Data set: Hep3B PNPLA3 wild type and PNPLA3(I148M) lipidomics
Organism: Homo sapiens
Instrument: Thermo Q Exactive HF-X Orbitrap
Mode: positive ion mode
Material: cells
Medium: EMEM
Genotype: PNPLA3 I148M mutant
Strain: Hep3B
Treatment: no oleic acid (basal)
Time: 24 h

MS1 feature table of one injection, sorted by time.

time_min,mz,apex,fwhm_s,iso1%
13.67,902.8167,6.4e5,7,-
13.67,766.5721,6.0e5,15,-
13.67,1375.0733,5.8e5,23,-
13.67,812.5655,5.4e5,15,-
13.67,876.8022,5.4e5,10,-
13.67,1583.1812,5.3e5,7,-
13.68,686.5727,4.3e6,8,52
13.68,691.5271,3.6e6,7,44
13.68,707.4996,1.3e6,7,67
13.70,840.6381,3.6e6,20,25
13.70,774.6674,8.3e5,18,-
13.70,338.3416,5.9e5,29,-
13.72,860.6138,1.7e6,15,-
13.72,850.6319,1.4e6,28,57
13.72,1401.0898,5.7e5,15,109
13.73,856.6536,5.6e5,12,-
13.74,1263.8312,7.5e5,6,87
13.74,717.5445,6.0e5,6,-
13.74,819.6418,5.3e5,14,-
13.76,822.5978,4.4e6,15,49
13.76,712.5887,8.6e5,7,42
13.76,818.6393,5.1e5,15,-
13.78,774.5350,9.9e5,15,-
13.78,1136.7666,5.4e5,6,49
13.79,526.4313,2.0e6,432,-
13.79,717.6130,6.1e5,41,-
13.82,771.6378,1.1e6,29,61
13.82,890.6372,9.1e5,8,60
13.84,970.7190,1.0e6,6,59
13.84,804.5503,7.0e5,10,63
13.84,918.6866,5.6e5,8,46
13.84,551.5581,5.6e5,5,-
13.85,794.6058,3.8e6,19,54
13.85,1106.7560,3.0e6,7,58
13.85,868.6069,7.5e5,11,63
13.85,1154.0754,5.1e5,5,98
13.87,824.6157,2.9e6,20,-
13.87,610.5858,2.0e6,7,36
13.87,1207.9975,2.0e6,5,86
13.87,821.6257,1.6e6,27,-
13.87,842.5911,1.1e6,10,52
13.87,604.5063,1.1e6,7,33
13.87,1207.0563,9.0e5,8,56
13.87,1123.7828,5.8e5,6,92
13.87,264.2687,5.8e5,8,-
13.87,585.4763,5.1e5,37,-
13.87,1128.7377,4.9e5,7,66
13.88,631.4698,4.7e6,7,42
13.88,1181.0398,2.2e6,6,82
13.88,778.5750,2.1e6,8,51
13.88,313.2736,2.1e6,7,26
13.88,575.5034,1.8e6,7,40
13.88,530.5296,6.1e5,6,-
13.88,593.5137,4.9e5,5,-
13.90,337.2736,2.8e6,7,27
13.90,1234.0184,1.8e6,7,91
13.90,628.4994,1.0e6,75,-
13.90,601.5191,1.0e6,9,-
13.90,700.6067,6.4e5,71,-
13.91,825.6194,1.6e6,18,-
13.91,1279.8252,7.2e5,6,79
13.91,619.5300,6.6e5,6,56
13.93,636.5563,7.1e6,8,52
13.93,657.4856,3.5e6,8,36
13.93,419.3154,5.0e5,69,-
13.94,820.6221,2.9e6,28,-
13.94,1260.0342,7.2e5,6,94
13.94,352.2457,7.0e5,40,-
13.97,1237.8149,1.8e6,7,69
13.97,290.2689,5.5e5,44,-
13.97,1029.9255,5.2e5,29,33
13.99,720.5899,6.5e6,28,49
13.99,745.6557,4.3e6,31,41
13.99,723.6019,4.0e6,34,47
13.99,729.6613,2.3e6,30,45
13.99,1027.9128,1.6e6,29,82
13.99,1011.9058,1.1e6,17,77
13.99,759.6733,5.9e5,30,-
13.99,739.5735,5.8e5,30,43
13.99,760.6894,5.0e5,24,-
14.00,707.6056,1.7e6,38,52
14.00,271.1515,8.0e5,35,-
14.00,704.6309,8.0e5,41,-
14.02,725.6874,7.1e5,25,45
14.04,944.7030,9.1e5,7,57
14.05,658.6238,8.2e5,16,50
14.05,708.5046,5.4e5,15,42
14.07,641.5975,1.2e6,16,48
14.07,655.5660,1.0e6,8,49
14.08,818.5666,1.7e6,7,51
14.08,686.5744,1.7e6,10,46
14.10,691.5273,1.6e6,11,64
14.10,768.5884,1.1e6,25,56
14.10,722.5961,9.2e5,25,-
14.10,640.5632,8.2e5,6,50
14.10,369.3513,8.0e5,8,24
14.10,600.5716,6.4e5,6,37
14.10,618.5818,5.8e5,6,-
14.10,621.6290,4.9e5,6,-
14.11,846.6002,2.7e6,7,49
